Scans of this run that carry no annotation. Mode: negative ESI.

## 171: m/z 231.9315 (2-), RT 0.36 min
99.925 <399>, 115.920 <267>, 116.928 <247>, 127.870 <999>, 134.046 <182>, 142.943 <164>, 143.951 <190>, 159.859 <216>, 175.942 <459>, 181.897 <407>, 186.935 <180>, 187.943 <217>, 204.884 <225>, 215.268 <579>

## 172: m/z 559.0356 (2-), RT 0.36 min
60.842 <23>, 60.845 <44>, 65.560 <21>, 84.497 <21>, 150.402 <20>, 169.624 <21>, 215.247 <186>, 215.274 <112>, 301.704 <48>, 309.517 <20>, 559.036 <999>

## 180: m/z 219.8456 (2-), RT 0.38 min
129.867 <21>, 160.842 <23>, 161.857 <6>, 184.876 <10>, 201.835 <16>, 201.880 <11>, 202.887 <17>, 219.846 <999>

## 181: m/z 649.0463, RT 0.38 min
78.082 <15>, 213.015 <28>, 215.189 <216>, 435.023 <185>, 521.021 <17>, 580.053 <18>, 629.041 <39>, 649.046 <999>

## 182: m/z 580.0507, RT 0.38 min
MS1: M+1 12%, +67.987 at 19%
60.913 <21>, 209.770 <9>, 301.708 <17>, 367.036 <96>, 458.356 <10>, 491.048 <15>, 559.036 <16>, 560.043 <17>, 580.050 <999>

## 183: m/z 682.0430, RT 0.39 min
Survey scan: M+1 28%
57.899 <45>, 60.909 <49>, 60.912 <82>, 92.995 <48>, 143.011 <206>, 203.924 <44>, 213.014 <417>, 229.009 <53>, 239.011 <65>, 387.024 <47>, 453.033 <999>, 621.843 <45>, 650.057 <102>, 682.046 <451>

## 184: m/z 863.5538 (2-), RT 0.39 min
60.911 <999>, 73.964 <358>, 108.117 <317>, 135.323 <362>, 213.015 <661>, 246.648 <317>, 290.264 <330>, 425.071 <391>, 547.192 <390>

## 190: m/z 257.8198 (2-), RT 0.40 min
219.845 <469>, 221.842 <999>, 257.819 <24>

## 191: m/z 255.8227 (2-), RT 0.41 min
219.845 <999>

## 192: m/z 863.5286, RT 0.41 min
60.913 <628>, 62.025 <293>, 116.072 <271>, 199.915 <343>, 213.014 <999>, 301.709 <584>, 420.349 <323>, 473.070 <319>, 617.521 <340>, 701.376 <657>

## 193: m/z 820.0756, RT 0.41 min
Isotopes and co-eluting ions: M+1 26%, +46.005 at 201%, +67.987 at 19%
65.005 <179>, 156.885 <197>, 170.021 <214>, 219.035 <881>, 820.082 <999>

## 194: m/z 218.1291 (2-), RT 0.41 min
127.870 <999>, 128.878 <68>, 159.860 <263>, 172.868 <39>, 174.989 <21>, 181.897 <54>

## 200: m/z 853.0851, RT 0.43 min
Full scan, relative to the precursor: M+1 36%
99.886 <199>, 121.853 <209>, 135.913 <208>, 136.988 <227>, 187.875 <263>, 213.013 <247>, 324.224 <237>, 395.909 <250>, 546.237 <257>, 853.087 <999>

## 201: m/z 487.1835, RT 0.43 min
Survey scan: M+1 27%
73.040 <819>, 85.040 <91>, 173.058 <102>, 209.960 <52>, 218.926 <153>, 218.952 <105>, 259.107 <999>, 487.183 <541>

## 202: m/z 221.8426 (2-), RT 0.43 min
60.917 <7>, 123.901 <6>, 162.839 <44>, 176.837 <25>, 184.877 <7>, 186.873 <9>, 201.879 <7>, 202.887 <9>, 203.832 <22>, 203.876 <6>, 204.883 <10>, 215.058 <35>, 219.846 <8>, 221.843 <999>

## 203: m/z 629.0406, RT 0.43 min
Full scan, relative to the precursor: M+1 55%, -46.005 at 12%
60.914 <35>, 60.917 <27>, 128.895 <16>, 201.982 <25>, 225.754 <19>, 280.134 <18>, 349.379 <20>, 423.998 <19>, 609.037 <36>, 629.039 <999>

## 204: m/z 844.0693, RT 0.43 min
60.911 <999>, 84.089 <366>, 87.635 <372>, 90.150 <347>, 100.664 <365>, 161.519 <393>, 702.845 <465>

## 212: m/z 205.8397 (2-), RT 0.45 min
123.877 <20>, 125.872 <999>, 157.863 <271>, 160.842 <294>, 161.850 <272>, 162.982 <32>, 205.840 <32>, 215.775 <29>

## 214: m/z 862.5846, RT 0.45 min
88.025 <96>, 106.094 <98>, 213.015 <286>, 215.956 <999>, 284.856 <101>, 748.917 <100>

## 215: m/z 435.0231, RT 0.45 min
219.040 <26>, 300.838 <7>, 327.006 <27>, 329.722 <6>, 347.012 <24>, 395.003 <10>, 415.021 <31>, 435.023 <999>

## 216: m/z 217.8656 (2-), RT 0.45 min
127.870 <999>, 128.878 <70>, 159.860 <293>, 172.867 <43>, 181.898 <40>

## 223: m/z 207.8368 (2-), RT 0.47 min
125.872 <556>, 127.869 <999>, 157.862 <161>, 159.860 <283>, 162.839 <451>, 163.846 <413>, 163.986 <24>, 207.837 <57>

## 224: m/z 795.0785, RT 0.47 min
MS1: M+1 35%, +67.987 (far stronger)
60.911 <999>, 82.082 <403>, 107.081 <444>, 181.077 <421>, 249.280 <437>, 250.298 <358>, 255.784 <416>, 292.775 <411>, 447.310 <447>, 627.389 <425>, 795.084 <988>

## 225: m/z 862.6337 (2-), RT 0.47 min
60.559 <211>, 60.562 <295>, 91.001 <260>, 131.916 <193>, 142.169 <212>, 180.658 <230>, 213.014 <701>, 219.093 <999>, 298.489 <200>, 303.949 <223>, 334.530 <203>, 625.401 <226>, 760.038 <214>

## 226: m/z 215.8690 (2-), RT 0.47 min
125.872 <999>, 126.880 <77>, 157.863 <294>, 170.870 <42>

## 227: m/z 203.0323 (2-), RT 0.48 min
123.877 <86>, 143.865 <40>, 158.846 <21>, 159.042 <999>, 160.045 <31>, 161.875 <23>, 166.833 <43>, 203.032 <360>, 219.457 <25>, 221.843 <44>

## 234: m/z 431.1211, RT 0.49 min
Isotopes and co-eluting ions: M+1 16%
65.952 <35>, 171.055 <60>, 173.058 <440>, 199.037 <705>, 211.068 <43>, 231.010 <69>, 231.075 <999>, 279.190 <39>, 331.289 <37>, 390.994 <83>, 411.004 <160>

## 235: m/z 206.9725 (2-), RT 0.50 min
75.002 <58>, 118.992 <507>, 125.872 <361>, 126.873 <38>, 127.870 <585>, 157.862 <79>, 159.860 <149>, 162.838 <251>, 162.982 <999>, 163.846 <254>, 206.972 <267>, 219.020 <27>

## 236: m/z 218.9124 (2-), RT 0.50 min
61.987 <341>, 127.870 <474>, 128.870 <363>, 129.866 <717>, 160.842 <604>, 161.856 <311>, 170.987 <243>, 174.990 <999>, 175.037 <275>, 198.982 <323>, 201.834 <468>, 202.886 <205>, 217.291 <217>, 217.317 <463>

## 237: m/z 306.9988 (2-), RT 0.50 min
60.688 <50>, 96.959 <38>, 130.776 <28>, 147.165 <27>, 162.839 <32>, 206.376 <27>, 216.424 <274>, 240.990 <35>, 257.210 <33>, 259.350 <27>, 266.988 <82>, 278.987 <43>, 286.992 <276>, 306.999 <999>

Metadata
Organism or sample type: Danio rerio
Acquired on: Thermo Q Exactive HF-X Orbitrap
Preparation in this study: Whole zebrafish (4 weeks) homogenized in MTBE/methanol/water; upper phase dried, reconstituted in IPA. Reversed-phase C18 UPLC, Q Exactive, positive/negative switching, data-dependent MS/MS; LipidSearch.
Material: muscle
Method: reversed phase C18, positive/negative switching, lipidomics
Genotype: wild type
Time: 4 weeks
Run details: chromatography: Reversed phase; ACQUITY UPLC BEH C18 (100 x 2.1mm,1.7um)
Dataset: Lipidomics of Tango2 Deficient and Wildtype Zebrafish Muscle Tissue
